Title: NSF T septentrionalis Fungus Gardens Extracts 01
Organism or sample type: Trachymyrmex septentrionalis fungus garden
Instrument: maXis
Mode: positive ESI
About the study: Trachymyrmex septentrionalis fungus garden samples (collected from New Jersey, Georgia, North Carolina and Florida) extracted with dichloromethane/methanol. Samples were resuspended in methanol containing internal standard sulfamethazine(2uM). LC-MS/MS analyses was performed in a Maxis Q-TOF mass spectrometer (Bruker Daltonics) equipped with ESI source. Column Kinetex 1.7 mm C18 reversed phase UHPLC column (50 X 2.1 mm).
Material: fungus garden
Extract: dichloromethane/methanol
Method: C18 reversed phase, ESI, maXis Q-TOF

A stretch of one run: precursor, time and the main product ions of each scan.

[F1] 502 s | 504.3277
208.1372=0.22; 236.1284=0.15; 249.1051=0.25; 254.1401=0.23; 332.1919=0.20; 388.2453=0.15; 392.2037=0.19; 444.3032=0.62; 445.3181=0.25; 504.3248=1.00

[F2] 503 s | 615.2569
172.1215=0.07; 205.1219=0.09; 356.1918=0.07; 357.2149=0.08; 539.2383=1.00; 540.2407=0.36; 594.5502=0.08; 612.4048=0.14; 612.9091=0.15; 613.3898=0.07

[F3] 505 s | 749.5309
245.1525=0.49; 329.2050=0.88; 355.2206=0.50; 481.3276=0.43; 699.4851=0.44; 717.5004=0.48; 729.5110=0.91; 747.4927=0.63; 747.5452=0.55; 749.5345=1.00

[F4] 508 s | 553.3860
217.1209=0.38; 297.1839=0.18; 299.1940=0.18; 313.2029=0.34; 331.2153=1.00; 332.2167=0.43; 353.2410=0.28; 421.3049=0.18; 535.3934=0.15; 551.3694=0.19

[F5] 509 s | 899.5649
259.1701=0.42; 325.2190=0.29; 409.2716=0.34; 427.2013=0.29; 447.2733=0.29; 453.3050=0.30; 463.2452=0.44; 559.4573=0.29; 863.5463=0.35; 899.5678=1.00

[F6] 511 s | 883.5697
261.1852=0.24; 449.2604=0.24; 465.2996=0.23; 608.2634=0.41; 609.2677=1.00; 827.5339=0.29; 851.5378=0.22; 881.5692=0.25; 881.7533=0.27; 883.5642=0.39

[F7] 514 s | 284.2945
205.1234=0.05; 284.2937=1.00

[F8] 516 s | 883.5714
547.2983=0.22; 591.2621=0.40; 608.2605=0.29; 609.2753=1.00; 610.2635=0.21; 667.4283=0.22; 849.5493=0.22; 851.5428=0.20; 867.5564=0.27; 883.5690=0.66

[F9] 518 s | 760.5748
184.0727=1.00; 201.1629=0.10; 225.1614=0.08; 243.1765=0.09; 261.1478=0.11; 283.1482=0.09; 354.1095=0.09; 364.9431=0.08; 575.5074=0.22; 758.5369=0.10

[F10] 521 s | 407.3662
181.1017=0.29; 189.1611=0.35; 201.1621=0.33; 203.1781=0.80; 215.1795=0.27; 229.1949=0.31; 231.2120=0.40; 241.1920=0.28; 283.2394=0.42; 407.3697=1.00

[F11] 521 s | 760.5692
184.0726=1.00; 185.0821=0.08; 197.1385=0.07; 410.3041=0.07; 436.3398=0.09; 532.4616=0.07; 575.5015=0.20; 577.5085=0.08; 580.4823=0.08; 758.5626=0.08

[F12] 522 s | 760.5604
184.0716=1.00; 257.2242=0.38; 272.2569=0.41; 274.2233=0.16; 274.2548=0.16; 275.2395=0.36; 278.2439=0.23; 290.2484=0.20; 336.2886=0.19; 528.4768=0.20

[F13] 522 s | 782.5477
184.0714=1.00; 201.0369=0.16; 313.1295=0.17; 320.2560=0.18; 390.3012=0.15; 404.3096=0.14; 554.3336=0.13; 582.3629=0.25; 764.5330=0.12; 782.5384=0.29

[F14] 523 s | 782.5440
184.0728=1.00; 193.1211=0.07; 201.0397=0.07; 320.2590=0.14; 330.1557=0.09; 390.3002=0.09; 425.3359=0.08; 613.3804=0.10; 764.5266=0.07; 779.5815=0.07

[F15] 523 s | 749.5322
184.0719=0.49; 259.2061=0.33; 286.1934=0.30; 341.2367=0.41; 387.2592=0.30; 465.3304=0.54; 468.3607=0.30; 550.3898=0.30; 747.5187=0.53; 749.5301=1.00

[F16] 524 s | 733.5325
184.0727=0.34; 275.2419=0.25; 413.2512=0.29; 671.4537=0.32; 701.5047=0.29; 715.5308=0.45; 729.5004=0.26; 731.4624=0.30; 731.5255=0.48; 733.5386=1.00

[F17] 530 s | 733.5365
173.1373=0.22; 184.0748=0.65; 195.1165=0.20; 379.2615=0.21; 491.3602=0.20; 701.5203=0.24; 713.4937=0.23; 715.5291=0.65; 731.5049=0.29; 733.5340=1.00

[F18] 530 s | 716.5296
173.1309=0.26; 239.2340=0.34; 282.2779=0.21; 313.2830=0.20; 425.2284=0.16; 575.4993=1.00; 575.8326=0.16; 576.5012=0.64; 577.5090=0.16; 578.5151=0.16

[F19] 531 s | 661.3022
459.2121=0.18; 473.2314=0.42; 515.2449=0.68; 516.2410=0.21; 547.2701=0.23; 575.2644=1.00; 576.2729=0.15; 601.2861=0.18; 659.2884=0.23; 661.3031=0.27

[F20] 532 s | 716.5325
204.1497=0.14; 278.2018=0.14; 359.1240=0.13; 575.5052=1.00; 576.5044=0.50; 577.5361=0.53; 604.4333=0.13; 701.5167=0.13; 713.5021=0.22; 714.5071=0.14

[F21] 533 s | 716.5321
217.1679=0.21; 239.2368=0.18; 282.2830=0.25; 465.3211=0.18; 575.5015=1.00; 576.5069=0.51; 577.5159=0.70; 701.5043=0.19; 713.4576=0.18; 713.5244=0.22

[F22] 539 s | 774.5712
184.0708=0.35; 257.2236=0.37; 273.2231=0.43; 275.2340=0.31; 278.2491=0.50; 286.2710=1.00; 290.2467=0.48; 291.2507=0.41; 308.2574=0.44; 450.3525=0.27

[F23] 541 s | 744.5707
231.1314=0.16; 278.2470=0.36; 279.2495=0.20; 290.2467=1.00; 377.3287=0.16; 544.4743=0.22; 562.4850=0.32; 601.5227=0.17; 603.5361=0.44; 605.5811=0.21

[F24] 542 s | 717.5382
237.1150=0.23; 288.1641=0.21; 397.2736=0.20; 575.5017=1.00; 576.5100=0.24; 577.5071=0.48; 659.4348=0.18; 699.5319=0.31; 715.5242=0.39; 717.5438=0.79

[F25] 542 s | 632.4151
185.0800=0.09; 211.0916=0.19; 263.1530=0.10; 308.1550=0.10; 460.2638=0.13; 520.2933=0.09; 572.3919=0.37; 629.2832=0.10; 630.2690=0.19; 632.4084=1.00

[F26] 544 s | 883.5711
515.2467=0.06; 549.2501=0.08; 577.2435=0.05; 591.2628=0.26; 592.2705=0.06; 607.2472=0.04; 608.2643=0.15; 609.2690=1.00; 610.2709=0.08; 881.5674=0.05

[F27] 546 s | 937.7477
487.3780=0.30; 602.5308=0.27; 616.5063=0.30; 682.5049=0.38; 765.6105=0.39; 766.6009=0.49; 807.6124=0.49; 809.6184=0.31; 919.7374=0.36; 937.7480=1.00

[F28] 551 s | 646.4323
223.0931=0.16; 257.1048=0.15; 262.1392=0.14; 280.1558=0.23; 281.1335=0.13; 349.1042=0.14; 472.2648=0.16; 584.3973=0.15; 586.4083=0.20; 646.4333=1.00

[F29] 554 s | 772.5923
184.0739=0.32; 257.2293=0.31; 274.2534=0.39; 275.2409=0.73; 280.2622=0.34; 292.2628=0.86; 300.2884=1.00; 574.5173=0.67; 575.5180=0.23; 592.5282=0.42

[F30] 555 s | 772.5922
184.0758=0.33; 274.2517=0.38; 275.2354=0.42; 280.2582=0.18; 292.2627=0.29; 293.2546=0.21; 300.2889=1.00; 301.2923=0.21; 574.5179=0.22; 575.5175=0.21

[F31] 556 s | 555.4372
190.1234=0.33; 191.1305=0.11; 208.1360=0.42; 209.1392=0.09; 218.1210=0.18; 236.1267=0.88; 252.1232=0.14; 254.1380=1.00; 255.1415=0.23; 386.2263=0.10

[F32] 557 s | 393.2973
176.0863=0.16; 185.1274=0.14; 187.1504=0.21; 199.1408=0.23; 213.1653=0.27; 227.1834=0.26; 255.2190=0.17; 281.1717=0.15; 289.2945=0.14; 393.2927=1.00

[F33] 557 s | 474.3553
187.1098=0.10; 250.1095=0.09; 267.0966=0.08; 270.1276=0.07; 287.2173=0.08; 362.2279=0.54; 363.2295=0.14; 378.1346=0.08; 471.3234=0.08; 474.3606=1.00

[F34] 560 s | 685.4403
269.0874=0.03; 315.0951=0.29; 316.1044=0.03; 343.0934=0.09; 357.1039=0.04; 375.1180=1.00; 376.1217=0.23; 683.4531=0.06

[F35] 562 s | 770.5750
184.0733=1.00; 217.1179=0.24; 282.2791=0.28; 290.2526=0.39; 291.2335=0.27; 420.3444=0.33; 487.3729=0.29; 491.3738=0.31; 572.5060=0.25; 591.5562=0.31

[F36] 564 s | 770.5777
184.0769=1.00; 273.2239=0.34; 290.2502=0.83; 291.2462=0.41; 300.2928=0.67; 308.2625=0.43; 420.3466=0.50; 491.3729=0.64; 572.5017=0.44; 601.5224=0.33

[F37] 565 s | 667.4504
283.1058=0.39; 311.1058=0.36; 329.1119=1.00; 339.1021=0.39; 357.1112=0.91; 371.1302=0.23; 389.1312=0.30; 390.1346=0.25; 581.3758=0.32; 665.4347=0.32

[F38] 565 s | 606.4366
217.1219=0.26; 235.1315=0.69; 258.1463=0.78; 276.1576=1.00; 322.1634=0.75; 336.1805=0.88; 364.1784=0.32; 434.2929=0.51; 494.3148=0.29; 495.3100=0.24

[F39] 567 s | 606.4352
235.1326=0.45; 258.1526=0.74; 276.1629=1.00; 322.1645=0.59; 323.1708=0.39; 336.1840=0.62; 364.1764=0.35; 434.2874=0.33; 494.3171=0.44; 606.4288=0.38

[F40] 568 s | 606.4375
190.1223=0.17; 217.1226=0.24; 235.1280=0.31; 276.1587=1.00; 322.1636=0.66; 336.1766=0.65; 364.1774=0.16; 434.2856=0.43; 435.3016=0.18; 587.4347=0.17

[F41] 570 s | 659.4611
187.1490=0.09; 355.2188=0.11; 465.3338=0.10; 547.3377=0.19; 577.4536=0.11; 599.4443=0.39; 600.4396=0.09; 657.4310=0.23; 657.4948=0.09; 659.4556=1.00

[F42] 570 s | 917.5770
257.1563=0.11; 551.2643=1.00; 552.2625=0.41; 607.2585=0.09; 639.2855=0.51; 640.2783=0.14; 831.5574=0.08; 901.5408=0.10; 915.6982=0.08; 917.5791=0.71

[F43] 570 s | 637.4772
223.1457=0.72; 269.1490=0.66; 329.1668=0.40; 335.1955=0.48; 381.2744=1.00; 423.2846=0.60; 441.2975=0.43; 465.3310=0.53; 494.4073=0.40; 553.4214=0.49

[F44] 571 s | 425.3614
173.0975=0.03; 216.1813=0.04; 253.1937=0.03; 314.1925=0.03; 365.3296=0.04; 393.3488=0.03; 406.3524=0.04; 407.3238=0.04; 411.3595=0.07; 425.3594=1.00

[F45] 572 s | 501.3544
187.0134=0.12; 235.0560=0.23; 246.1150=0.12; 253.1958=0.18; 357.2895=0.15; 358.2871=0.14; 375.2867=1.00; 376.2940=0.21; 457.2631=0.11; 501.3490=0.31

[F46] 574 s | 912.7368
335.2131=0.35; 551.2555=0.66; 567.4126=0.32; 631.2560=0.52; 639.2886=0.80; 823.6390=1.00; 824.6402=0.67; 893.7371=0.33; 894.7300=0.37; 912.7317=0.80

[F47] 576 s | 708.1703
224.0660=0.16; 299.0567=0.18; 355.0786=0.26; 357.0672=0.35; 358.0618=0.20; 359.0649=0.21; 360.0193=0.17; 361.0329=0.31; 705.4547=0.20; 708.1666=1.00

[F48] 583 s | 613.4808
201.1632=0.24; 203.1841=0.24; 259.2065=0.30; 350.1984=0.21; 405.3395=0.20; 423.3578=0.66; 424.3666=0.22; 521.4357=0.36; 596.4649=0.25; 613.4736=1.00

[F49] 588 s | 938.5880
415.1816=0.16; 553.2789=0.10; 554.2480=0.10; 601.5125=0.09; 807.6000=0.18; 808.6136=0.12; 919.5757=0.12; 919.7294=0.10; 936.5781=0.09; 938.5859=1.00

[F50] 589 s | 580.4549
190.1252=0.12; 191.1120=0.15; 192.1370=0.29; 236.1263=0.15; 237.1365=0.15; 238.1390=0.20; 261.2180=0.13; 264.1233=1.00; 265.1209=0.18; 282.1288=0.15

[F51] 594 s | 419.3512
189.1111=0.12; 193.0850=0.10; 209.1044=0.11; 223.0577=0.10; 235.1557=0.08; 237.1515=0.09; 264.0786=0.10; 399.1858=0.10; 417.2444=0.11; 419.3489=1.00

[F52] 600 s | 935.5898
565.2407=0.29; 615.4988=0.25; 639.2830=1.00; 640.2797=0.67; 641.2936=0.24; 657.2915=0.73; 658.2931=0.29; 831.5776=0.25; 933.5771=0.24; 935.5836=0.54

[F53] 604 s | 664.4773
227.2045=0.14; 260.1246=0.10; 380.2030=0.12; 440.2233=0.22; 492.3311=0.17; 552.3473=0.52; 553.3565=0.14; 662.4933=0.35; 662.5430=0.19; 664.4802=1.00

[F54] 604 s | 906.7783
577.5139=0.26; 599.5040=0.55; 600.5061=0.25; 606.2448=0.23; 623.2460=0.33; 624.2521=1.00; 625.2531=0.25; 902.5973=0.38; 903.6020=0.52; 904.5880=0.37

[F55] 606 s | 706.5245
352.1388=0.21; 436.2679=0.12; 438.2793=0.13; 480.3387=0.12; 482.2755=0.14; 594.3950=0.56; 595.4048=0.23; 645.4787=0.12; 704.4690=0.14; 706.5281=1.00

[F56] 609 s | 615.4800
177.0872=1.00; 178.0918=0.12; 193.1161=0.46; 194.1259=0.14; 309.2055=0.29; 337.2365=0.33; 353.2664=0.13; 469.3492=0.13; 497.3799=0.17; 597.4533=0.21

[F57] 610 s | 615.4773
177.0877=0.46; 193.1187=1.00; 223.0674=0.18; 241.0672=0.20; 325.2356=0.12; 337.2362=0.37; 338.2349=0.34; 411.3654=0.15; 469.3511=0.13; 497.3920=0.13

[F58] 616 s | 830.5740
199.1492=0.11; 297.1278=0.11; 324.2528=0.10; 333.1990=0.10; 334.1665=0.25; 533.4146=0.12; 770.5554=0.15; 772.5507=0.11; 828.5695=0.31; 830.5705=1.00

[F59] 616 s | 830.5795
334.1740=0.09; 335.1652=0.21; 474.1966=0.08; 487.4477=0.08; 705.4938=0.08; 718.4539=0.09; 770.5574=0.09; 828.5623=0.25; 828.6118=0.10; 830.5734=1.00

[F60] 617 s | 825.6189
289.1642=0.22; 306.1757=0.21; 316.1552=0.17; 332.1508=0.15; 334.1644=1.00; 335.1712=0.57; 350.1539=0.19; 351.1659=0.18; 352.1747=0.45; 823.5974=0.19

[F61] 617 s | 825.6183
260.1666=0.14; 288.1644=0.15; 306.1664=0.20; 316.1531=0.17; 317.1590=0.13; 332.1475=0.27; 334.1662=1.00; 335.1695=0.17; 350.1700=0.24; 352.1781=0.75

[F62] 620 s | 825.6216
288.1578=0.11; 316.1537=0.15; 334.1651=1.00; 335.1689=0.18; 352.1748=0.55; 353.1805=0.14; 455.2918=0.10; 473.3019=0.17; 529.3786=0.15; 530.3695=0.13

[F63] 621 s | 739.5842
207.1342=0.25; 217.1099=0.11; 227.1330=0.10; 244.1313=0.19; 260.1388=0.15; 290.1362=0.18; 306.1429=0.11; 308.1488=1.00; 309.1494=0.13; 326.1574=0.11

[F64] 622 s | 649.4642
213.0753=0.17; 214.0786=0.09; 477.3181=0.08; 535.3163=0.07; 536.3342=0.11; 537.3359=0.28; 589.4419=0.18; 590.4454=0.12; 647.4424=0.53; 649.4619=1.00

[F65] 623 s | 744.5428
208.2078=0.07; 251.0918=0.05; 308.1477=0.20; 309.1491=0.08; 572.3843=0.12; 632.4156=0.16; 684.5143=0.12; 685.5235=0.06; 742.5166=0.10; 744.5379=1.00

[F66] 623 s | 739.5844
234.1449=0.08; 244.1335=0.08; 262.1478=0.08; 280.1565=0.09; 290.1380=0.26; 306.1311=0.08; 308.1490=1.00; 309.1517=0.13; 599.5065=0.05; 737.6068=0.06

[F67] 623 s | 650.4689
213.0789=0.34; 261.2213=0.51; 477.3224=0.45; 535.3300=0.32; 537.3379=0.53; 589.4453=0.63; 590.4456=0.67; 647.4495=1.00; 648.4519=0.77; 650.4724=0.89

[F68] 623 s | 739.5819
216.1393=0.07; 234.1519=0.06; 244.1353=0.15; 262.1422=0.12; 280.1537=0.11; 290.1379=0.16; 306.1393=0.12; 307.1415=0.05; 308.1499=1.00; 309.1515=0.16

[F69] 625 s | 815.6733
316.1600=0.08; 321.2065=0.08; 533.4220=1.00; 534.4116=0.16; 538.3801=0.09; 539.3766=0.10; 603.5490=0.14; 604.5361=0.12; 813.5980=0.15; 815.6644=0.13

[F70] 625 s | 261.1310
190.0969=0.13; 201.1566=0.11; 259.1470=0.05; 261.1306=1.00

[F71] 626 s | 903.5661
553.2202=0.98; 554.2241=0.32; 594.2757=0.20; 599.5160=0.21; 625.2712=0.21; 629.2298=0.62; 886.5591=0.21; 887.5517=0.23; 901.5560=0.29; 903.5682=1.00

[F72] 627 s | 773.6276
211.1480=0.21; 417.3418=0.28; 435.3456=0.20; 491.3728=1.00; 492.3730=0.36; 493.3828=0.42; 515.4083=0.21; 601.5181=0.36; 771.6290=0.27; 773.6201=0.30

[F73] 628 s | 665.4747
193.1192=1.00; 194.1243=0.22; 225.0784=0.14; 269.2316=0.10; 300.2869=0.13; 395.1805=0.10; 431.3914=0.10; 439.2040=0.13; 603.4757=0.15; 663.4788=0.21

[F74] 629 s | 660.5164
197.1171=0.06; 227.0958=0.08; 429.3690=0.06; 545.3682=0.03; 546.3755=0.12; 547.3707=0.04; 657.4902=0.09; 657.5947=0.03; 658.5012=1.00; 660.5131=0.05

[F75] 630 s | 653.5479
216.1013=0.09; 220.0937=0.18; 236.1276=0.14; 262.1066=0.71; 264.1230=1.00; 265.1277=0.16; 280.1194=0.12; 282.1319=0.23; 370.2554=0.06; 544.3608=0.11

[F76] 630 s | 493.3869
183.1174=0.13; 219.1355=0.11; 251.0369=0.10; 266.0740=0.13; 381.2617=1.00; 382.2672=0.22; 405.3665=0.23; 405.4024=0.10; 454.3471=0.12; 476.3133=0.11

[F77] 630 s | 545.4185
191.1048=1.00; 192.1071=0.23; 194.2002=0.05; 195.0623=0.05; 223.1265=0.10; 235.1259=0.06; 249.1083=0.05; 251.1808=0.07; 437.1995=0.05; 528.4253=0.08

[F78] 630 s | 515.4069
483.3796=0.87; 484.3853=0.21; 485.3711=0.04; 485.4063=0.03; 515.4047=1.00

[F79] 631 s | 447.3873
173.1353=0.21; 175.1087=0.14; 211.1468=0.21; 213.1651=0.21; 225.1653=0.22; 259.1925=0.13; 329.3342=0.13; 393.3504=1.00; 394.3549=0.35; 411.3546=0.18

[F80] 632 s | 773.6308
262.2523=1.00; 263.2558=0.36; 300.2855=0.16; 417.3431=0.15; 491.3735=0.51; 492.3710=0.16; 493.3889=0.30; 601.5142=0.15; 755.6308=0.18; 773.6294=0.47

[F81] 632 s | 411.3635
185.1320=0.19; 201.1748=0.15; 202.0049=0.17; 203.1414=0.17; 215.1469=0.15; 233.2207=0.15; 327.3603=0.22; 384.3253=0.14; 409.3478=0.18; 411.3649=1.00

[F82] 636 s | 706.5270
185.1302=0.23; 371.1237=0.25; 377.3162=0.24; 550.4052=0.30; 551.4188=0.26; 594.4054=0.36; 596.3978=0.21; 650.4423=0.28; 703.5584=0.34; 706.5289=1.00

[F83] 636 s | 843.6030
217.1036=0.64; 225.0459=0.17; 237.1045=0.19; 265.2688=0.18; 353.1436=0.21; 500.1393=0.19; 555.4329=0.19; 761.6086=0.20; 783.5931=0.32; 843.5998=1.00

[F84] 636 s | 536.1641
225.0582=0.11; 239.0934=0.16; 281.0485=0.42; 299.0627=1.00; 300.0620=0.22; 326.9675=0.20; 341.0195=0.11; 344.9789=0.30; 359.0275=0.21; 415.0367=0.23

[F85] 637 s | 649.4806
191.1244=0.13; 192.1363=0.11; 262.1140=0.20; 322.2465=0.11; 463.3421=0.10; 468.3577=0.19; 617.4457=0.16; 618.4698=0.11; 647.4573=0.22; 649.4784=1.00

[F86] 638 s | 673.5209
177.0902=1.00; 178.0906=0.21; 193.1190=0.45; 194.1245=0.16; 265.1761=0.27; 337.2355=0.54; 338.2456=0.17; 425.3225=0.14; 497.3846=0.19; 671.5151=0.12

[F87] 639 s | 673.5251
177.0880=0.62; 193.1182=0.70; 227.1123=0.12; 265.1743=0.62; 337.2354=1.00; 338.2415=0.23; 353.2599=0.15; 425.3270=0.21; 497.3781=0.42; 671.5217=0.12

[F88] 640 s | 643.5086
177.0871=1.00; 178.0951=0.13; 193.1204=0.81; 337.2348=0.93; 338.2352=0.19; 353.2625=0.14; 365.1940=0.38; 497.3886=0.40; 498.4081=0.14; 643.5020=0.14

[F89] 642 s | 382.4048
200.0253=0.11; 202.1643=0.09; 295.1617=0.10; 382.4047=1.00

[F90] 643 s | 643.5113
177.0871=1.00; 193.1186=0.20; 195.1183=0.15; 197.1270=0.14; 221.1875=0.13; 337.2339=0.76; 353.2684=0.16; 365.1915=0.26; 497.3854=0.48; 498.3835=0.15

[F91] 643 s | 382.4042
216.1356=0.20; 244.1863=0.15; 251.2450=0.21; 354.3754=0.10; 382.4071=1.00

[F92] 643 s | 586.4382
201.1740=0.05; 282.1648=0.06; 362.1882=0.14; 418.2499=0.15; 419.2568=0.05; 474.3115=1.00; 475.3150=0.47; 476.3173=0.10; 530.3762=0.27; 531.3760=0.14

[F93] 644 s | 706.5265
267.0078=0.21; 437.3444=0.31; 441.3770=0.21; 451.2711=0.22; 474.3117=0.34; 482.2826=0.27; 530.3840=0.30; 594.3978=0.64; 595.4044=0.29; 706.5228=1.00

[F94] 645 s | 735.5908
279.1328=0.16; 391.2585=1.00; 392.2636=0.30; 409.2760=0.27; 410.2772=0.23; 521.3895=0.90; 522.3948=0.32; 651.5255=0.58; 733.4136=0.16; 735.5852=0.43

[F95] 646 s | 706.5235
282.2919=0.16; 418.2679=0.18; 437.3310=0.17; 474.3156=0.27; 474.4125=0.15; 530.3762=0.27; 586.4367=0.35; 594.4029=0.32; 596.4112=0.15; 706.5306=1.00

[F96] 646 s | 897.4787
415.1703=0.10; 563.2270=1.00; 564.2316=0.41; 565.2298=0.19; 619.2910=0.74; 620.2972=0.36; 675.3569=0.36; 676.3644=0.26; 731.4155=0.12; 869.5251=0.09

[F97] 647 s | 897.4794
415.1765=0.25; 513.2672=0.11; 563.2276=1.00; 564.2283=0.30; 593.2744=0.18; 619.2865=0.77; 620.2883=0.13; 675.3547=0.31; 676.3573=0.11; 731.4006=0.11

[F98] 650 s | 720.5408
203.1065=0.14; 324.1469=0.16; 377.2480=0.14; 411.3607=0.15; 452.3010=0.25; 548.4020=0.17; 549.3898=0.18; 564.4238=0.21; 608.4135=0.31; 720.5428=1.00

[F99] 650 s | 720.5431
173.1229=0.12; 234.1249=0.17; 325.3080=0.12; 496.3081=0.16; 497.2856=0.12; 504.4035=0.12; 548.3898=0.21; 565.4266=0.19; 608.4146=0.64; 720.5423=1.00

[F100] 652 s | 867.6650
274.1451=0.06; 316.1539=0.07; 360.1451=0.10; 362.1606=0.24; 363.1649=0.05; 380.1648=0.21; 533.2572=0.15; 592.2657=0.26; 593.2755=1.00; 594.2720=0.08

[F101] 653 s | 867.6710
288.1581=0.05; 334.1588=0.06; 344.1495=0.06; 362.1612=0.18; 363.1601=0.10; 380.1705=0.08; 533.2540=0.22; 592.2696=0.38; 593.2725=1.00; 594.2746=0.13

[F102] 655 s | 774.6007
255.2394=0.23; 359.0273=0.20; 375.3658=0.18; 491.3813=0.28; 509.3891=0.19; 511.3576=1.00; 512.3626=0.36; 518.4865=0.18; 756.6045=0.20; 771.5611=0.24

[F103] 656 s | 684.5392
189.1590=0.15; 193.0493=0.20; 211.0700=0.18; 222.0474=0.13; 239.0567=1.00; 253.2009=0.13; 257.0611=0.22; 295.1206=0.18; 425.3464=0.17; 621.0795=0.16

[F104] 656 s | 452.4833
255.1614=0.06; 290.2960=0.05; 298.1341=0.04; 307.1517=0.10; 376.0220=0.11; 450.2152=0.06; 450.2732=0.04; 452.4830=1.00

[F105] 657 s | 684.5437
185.1373=0.08; 221.0422=0.18; 222.0511=0.17; 239.0564=1.00; 295.1167=0.13; 495.4059=0.08; 496.2691=0.11; 651.4268=0.08; 681.7296=0.09; 682.5352=0.13

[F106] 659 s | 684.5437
197.0740=0.18; 221.0472=0.90; 222.0428=0.25; 223.0633=0.27; 239.0557=0.87; 240.0679=0.20; 241.0739=1.00; 242.0747=0.20; 297.1331=0.29; 403.2879=0.22

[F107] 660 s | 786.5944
207.1085=0.11; 277.1088=0.09; 318.2262=0.08; 336.1414=0.24; 430.2993=0.12; 598.4774=0.10; 633.4503=0.08; 769.5668=0.10; 784.5723=0.19; 786.5905=1.00

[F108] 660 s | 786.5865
184.0710=0.08; 222.0490=0.08; 305.2066=0.10; 493.3557=0.09; 568.4265=0.08; 783.5662=0.07; 783.8868=0.06; 784.1554=0.07; 784.5687=0.16; 786.5887=1.00

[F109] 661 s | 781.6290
234.1534=0.20; 244.1382=0.21; 246.1529=0.38; 247.1531=0.21; 258.1891=0.21; 290.1376=0.55; 297.1045=0.18; 318.1316=0.32; 336.1439=1.00; 781.6324=0.20

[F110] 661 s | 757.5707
277.2603=0.11; 338.1971=0.12; 509.0159=0.12; 645.4409=0.22; 646.4299=0.12; 689.5009=0.10; 709.4633=0.12; 723.5567=0.12; 754.5720=0.11; 757.5711=1.00

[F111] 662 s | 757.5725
184.0743=0.09; 184.1154=0.09; 341.2044=0.08; 353.3158=0.09; 420.4289=0.09; 444.3059=0.10; 563.4874=0.09; 755.5590=0.17; 755.6715=0.09; 757.5721=1.00

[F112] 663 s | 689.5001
197.0937=0.11; 223.0596=0.10; 241.0717=0.26; 280.2615=0.16; 401.2030=0.08; 577.3748=0.23; 578.3745=0.28; 579.3844=0.11; 687.5342=0.08; 689.4970=1.00

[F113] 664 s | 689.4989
196.0692=0.13; 204.1429=0.09; 224.0647=0.10; 243.0704=0.10; 463.3614=0.11; 576.5008=0.13; 577.3744=0.26; 579.3915=0.18; 654.5084=0.09; 689.4931=1.00

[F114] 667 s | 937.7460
603.5342=0.29; 639.2791=0.54; 657.2873=0.43; 696.2580=0.28; 697.2645=1.00; 698.2669=0.39; 849.6570=0.66; 850.6542=0.34; 935.5817=0.28; 937.7403=0.67

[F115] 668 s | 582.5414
208.2040=0.22; 209.0113=0.13; 226.2195=0.16; 237.2346=0.17; 252.2725=0.16; 264.2664=1.00; 265.2753=0.33; 282.2818=0.15; 284.2892=0.37; 309.2454=0.14

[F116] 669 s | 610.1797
225.0426=0.22; 239.0941=0.27; 285.0124=0.29; 299.0612=0.28; 301.0635=0.25; 333.2023=0.64; 355.0716=1.00; 356.0663=0.24; 357.0624=0.24; 418.9886=0.28

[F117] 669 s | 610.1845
239.0955=0.58; 266.9995=0.27; 285.0086=0.50; 299.0611=0.72; 344.9754=0.23; 355.0713=1.00; 356.0725=0.54; 357.0670=0.20; 400.9842=0.25; 418.9937=0.24

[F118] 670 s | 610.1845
239.0948=0.37; 240.0946=0.14; 266.9997=0.26; 281.0511=0.22; 285.0089=0.55; 299.0619=0.43; 355.0697=1.00; 356.0716=0.36; 400.9849=0.19; 418.9939=0.26
